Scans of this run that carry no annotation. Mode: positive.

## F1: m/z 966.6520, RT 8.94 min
major (above 25% of base peak): [966.647]
minor (below 25%): [255.216 806.499]

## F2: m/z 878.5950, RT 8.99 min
major (above 25% of base peak): [878.598]
minor (below 25%): [254.213 255.215]

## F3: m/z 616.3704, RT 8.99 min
major (above 25% of base peak): [331.952 413.972 455.992 475.994 477.991 540.008 558.021 616.369]
minor (below 25%): [125.990 184.891 300.820 311.951 329.962 337.234 339.248 351.965 354.942 393.974 414.967 415.974 457.985 475.945 602.029 613.443]

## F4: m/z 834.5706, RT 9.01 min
major (above 25% of base peak): [834.569]
minor (below 25%): [254.206 255.219 298.235]

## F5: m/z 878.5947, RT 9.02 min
major (above 25% of base peak): [878.598]
minor (below 25%): [226.948 254.212 857.619 858.621]

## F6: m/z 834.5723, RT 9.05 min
major (above 25% of base peak): [834.570]
minor (below 25%): [254.211]

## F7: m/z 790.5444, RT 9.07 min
major (above 25% of base peak): [790.545]
minor (below 25%): [254.214 588.401]

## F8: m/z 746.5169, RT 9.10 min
major (above 25% of base peak): [746.519]
minor (below 25%): [493.316]

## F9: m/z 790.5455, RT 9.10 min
major (above 25% of base peak): [790.544]
minor (below 25%): [184.887 561.380]

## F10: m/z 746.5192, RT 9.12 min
major (above 25% of base peak): [746.519]
minor (below 25%): [164.918 254.208 302.808 493.319]

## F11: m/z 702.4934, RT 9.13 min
major (above 25% of base peak): [702.494]
minor (below 25%): [151.100 641.416 644.090 663.450 699.544]

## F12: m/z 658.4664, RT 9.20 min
major (above 25% of base peak): [658.467]
minor (below 25%): [406.259 619.428 620.439 621.452 622.453 623.470 655.429]

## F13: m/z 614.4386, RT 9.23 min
major (above 25% of base peak): [614.440]
minor (below 25%): [109.099 184.888 361.239 611.458]

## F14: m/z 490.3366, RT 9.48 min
major (above 25% of base peak): [490.336]
minor (below 25%): [82.945 184.889 208.044 209.049 472.330]

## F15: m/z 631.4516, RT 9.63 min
major (above 25% of base peak): [631.456]
minor (below 25%): [140.067 184.887 216.924]

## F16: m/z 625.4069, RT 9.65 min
major (above 25% of base peak): [622.029 623.032]
minor (below 25%): [393.971 475.993 477.988 540.006 541.010 558.018 625.400]

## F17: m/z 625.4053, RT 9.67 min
major (above 25% of base peak): [622.029 623.032]
minor (below 25%): [393.971 455.987 475.994 477.990 540.006 558.017 625.398]

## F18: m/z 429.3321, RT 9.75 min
major (above 25% of base peak): [429.333]
minor (below 25%): [163.111 165.092 205.124 219.139 427.306]

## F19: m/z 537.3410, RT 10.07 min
major (above 25% of base peak): [282.279 537.339]
minor (below 25%): [80.948 184.890 198.864 206.894 254.826 283.283 299.304 499.270 535.328]

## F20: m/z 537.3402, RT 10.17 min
major (above 25% of base peak): [282.278 537.338]
minor (below 25%): [64.978 82.945 184.890 254.820 281.301 283.279 299.307 426.793 499.280]

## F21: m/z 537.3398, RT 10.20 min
major (above 25% of base peak): [282.279 537.342]
minor (below 25%): [80.948 196.866 199.093 242.842 281.294 283.280 299.305]

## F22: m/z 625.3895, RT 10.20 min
major (above 25% of base peak): [622.029 623.032]
minor (below 25%): [393.970 455.987 475.994 477.989 540.007 541.009 558.019 625.395]

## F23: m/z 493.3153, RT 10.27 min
major (above 25% of base peak): [493.313]
minor (below 25%): [90.977 184.888 208.892 242.854 318.797 491.299]

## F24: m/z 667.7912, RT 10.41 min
major (above 25% of base peak): [667.787]
minor (below 25%): [198.860 216.925 284.815]

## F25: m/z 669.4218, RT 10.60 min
major (above 25% of base peak): [669.421]
minor (below 25%): [80.949 132.985 206.893 216.924 226.950 316.192 667.457 667.626 667.786]

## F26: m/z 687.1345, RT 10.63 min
major (above 25% of base peak): [687.135]
minor (below 25%): [80.949 158.964 166.088 216.920 218.922 226.952 496.332 685.427]

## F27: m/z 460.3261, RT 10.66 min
major (above 25% of base peak): [460.325]
minor (below 25%): [90.978 194.029 195.034 196.038 457.351]

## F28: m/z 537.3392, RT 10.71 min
major (above 25% of base peak): [537.341]
minor (below 25%): [64.977 90.975 184.888 216.921 281.295 282.283 283.277 299.306 499.281]

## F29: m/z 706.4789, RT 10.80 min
major (above 25% of base peak): [706.482]
minor (below 25%): [80.948 90.977 200.951 216.921 226.948 274.882 355.078 675.496 703.531]

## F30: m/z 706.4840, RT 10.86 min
major (above 25% of base peak): [706.485]
minor (below 25%): [206.893 216.924 226.953 409.268 495.269 607.390 608.392 663.471 664.467]

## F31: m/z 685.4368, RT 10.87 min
major (above 25% of base peak): [685.437]

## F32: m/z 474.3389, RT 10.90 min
major (above 25% of base peak): [474.341]
minor (below 25%): [158.964 208.042 209.049 471.338]

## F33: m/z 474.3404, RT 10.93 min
major (above 25% of base peak): [474.341]
minor (below 25%): [80.948 90.976 208.042 209.050 210.048 471.333]

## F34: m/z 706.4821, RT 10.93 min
major (above 25% of base peak): [706.482]
minor (below 25%): [158.964 208.896 216.922 218.921 226.956 437.283 438.292 495.271 551.329]

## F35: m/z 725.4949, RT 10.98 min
major (above 25% of base peak): [685.440 686.440]
minor (below 25%): [90.977 216.924 226.950 687.442 725.494]

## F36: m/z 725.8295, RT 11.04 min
major (above 25% of base peak): [685.436 725.831]
minor (below 25%): [90.977 216.923 226.950 686.445]

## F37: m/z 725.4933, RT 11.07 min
major (above 25% of base peak): [685.437 725.496]
minor (below 25%): [132.986 158.963 216.923 226.954 686.443 687.437]

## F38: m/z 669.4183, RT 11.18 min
major (above 25% of base peak): [669.419]
minor (below 25%): [80.948 158.964 226.950]

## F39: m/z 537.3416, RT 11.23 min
major (above 25% of base peak): [282.280 537.339]
minor (below 25%): [199.094 200.953 256.263 281.296 283.283 299.306]

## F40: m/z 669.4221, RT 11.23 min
major (above 25% of base peak): [669.418]
minor (below 25%): [158.965 216.922 226.952 667.197 667.410 667.551]

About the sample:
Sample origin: Homo sapiens
Acquired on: maXis
Preparation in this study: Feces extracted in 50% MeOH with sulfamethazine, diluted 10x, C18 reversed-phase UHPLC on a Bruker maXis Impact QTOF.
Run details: material: feces; method: C18 RP-UHPLC, Bruker maXis Impact; clinical group: HIV infection with opioid and methamphetamine addiction; treatment: with buffer; extract: 50% methanol
Data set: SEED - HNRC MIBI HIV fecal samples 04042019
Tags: CMI, SEED, HIV, fecal, Human
Accession: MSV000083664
